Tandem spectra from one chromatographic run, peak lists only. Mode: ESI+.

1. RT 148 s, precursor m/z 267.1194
84.0807 (46), 89.0420 (33), 130.0731 (36), 151.0402 (69), 151.0646 (41), 173.0963 (33), 176.1122 (35), 179.0076 (39), 190.0783 (30), 207.1063 (41), 225.1261 (37), 247.0104 (30), 247.0878 (34), 249.1142 (104), 249.1474 (78), 256.9323 (34), 265.1396 (34), 267.1186 (999)

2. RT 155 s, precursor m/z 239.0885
95.0837 (55), 132.0525 (65), 137.0937 (70), 150.0963 (65), 157.0692 (70), 175.1203 (65), 178.1127 (60), 180.1040 (58), 184.0760 (78), 185.0958 (70), 208.0160 (98), 210.1230 (75), 211.1214 (63), 212.9839 (93), 221.1180 (105), 223.1319 (60), 235.0832 (125), 239.0865 (999)

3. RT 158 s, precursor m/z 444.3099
85.0792 (89), 114.0909 (107), 126.1267 (94), 166.0754 (82), 179.9924 (82), 227.1299 (82), 233.0792 (144), 256.0475 (99), 306.0377 (89), 307.1707 (109), 311.7722 (114), 314.1336 (87), 320.1028 (184), 323.1745 (87), 326.2509 (85), 330.1029 (102), 442.1917 (102), 444.3116 (999)

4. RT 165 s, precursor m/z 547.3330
87.0419 (85), 89.0579 (692), 131.0662 (100), 133.0847 (723), 175.0924 (100), 177.1127 (457), 219.1225 (71), 221.1360 (228), 283.1727 (85), 305.1299 (70), 307.1548 (68), 309.1924 (181), 337.1049 (652), 338.1113 (202), 383.1480 (74), 503.2900 (67), 545.2043 (111), 547.3338 (999)

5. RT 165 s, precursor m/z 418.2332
95.0610 (33), 110.0372 (39), 110.0638 (43), 112.0869 (42), 123.0423 (263), 137.0414 (41), 147.0765 (31), 156.0784 (157), 157.0762 (28), 159.0836 (33), 165.0977 (37), 235.1181 (31), 372.2286 (280), 373.2242 (67), 383.1131 (43), 403.3646 (31), 415.0698 (30), 418.2336 (999)

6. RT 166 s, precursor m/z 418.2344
110.0702 (97), 123.0421 (192), 124.0503 (49), 147.0769 (39), 149.0502 (52), 156.0739 (219), 173.0832 (46), 178.0578 (38), 241.0611 (41), 268.0918 (45), 357.1328 (41), 372.2245 (163), 373.2175 (47), 374.2441 (39), 375.1658 (47), 401.2230 (48), 416.2080 (54), 418.2329 (999)

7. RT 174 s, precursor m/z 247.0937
79.0506 (96), 103.0544 (102), 113.0642 (84), 119.0845 (87), 131.0170 (93), 155.0514 (96), 170.0522 (96), 185.1157 (90), 190.0952 (107), 192.0711 (81), 195.2101 (81), 202.0600 (81), 203.0614 (96), 211.1223 (151), 215.0214 (113), 227.1248 (87), 237.1086 (90), 247.0950 (999)

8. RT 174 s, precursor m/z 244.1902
81.0681 (99), 101.0572 (111), 112.1082 (45), 113.9711 (63), 124.9208 (51), 130.1214 (91), 141.0892 (75), 143.0884 (56), 152.0556 (70), 161.1319 (60), 165.1235 (80), 167.1141 (63), 180.1744 (61), 198.1870 (999), 199.1868 (194), 207.1350 (76), 209.0860 (55), 244.1926 (573)

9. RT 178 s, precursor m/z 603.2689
209.0464 (56), 227.0581 (139), 245.0687 (311), 246.0746 (43), 263.0798 (416), 264.0821 (38), 415.1632 (999), 416.1645 (193), 417.1636 (20), 433.1748 (44)

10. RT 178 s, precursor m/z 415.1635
121.0276 (45), 153.0181 (58), 163.0363 (52), 165.0513 (88), 171.0308 (40), 189.0438 (80), 209.0469 (172), 227.0598 (256), 228.0625 (90), 245.0700 (465), 247.0793 (41), 263.0806 (586), 264.0820 (56), 271.1046 (47), 281.0913 (84), 357.1314 (85), 358.1408 (45), 415.1642 (999)

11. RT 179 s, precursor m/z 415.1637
121.0244 (261), 165.0576 (600), 207.0703 (394), 211.0787 (183), 233.0773 (234), 233.1653 (174), 240.0576 (206), 245.0674 (330), 263.0763 (362), 267.1461 (202), 274.1071 (179), 286.1553 (197), 292.1820 (183), 357.1255 (614), 369.1780 (252), 413.1811 (174), 413.2650 (270), 415.1590 (999)

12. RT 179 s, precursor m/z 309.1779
84.9585 (62), 97.0629 (59), 126.0883 (350), 138.0901 (47), 147.0414 (55), 155.1053 (78), 163.0444 (44), 166.0850 (287), 167.0861 (58), 176.1091 (86), 209.1146 (50), 255.1125 (45), 289.1473 (55), 291.1025 (58), 291.1701 (999), 292.1602 (52), 292.1721 (74), 307.1474 (889)

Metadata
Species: Homo sapiens
Instrument: maXis
Sample: material: feces
Title: Danone fermentation study
Repository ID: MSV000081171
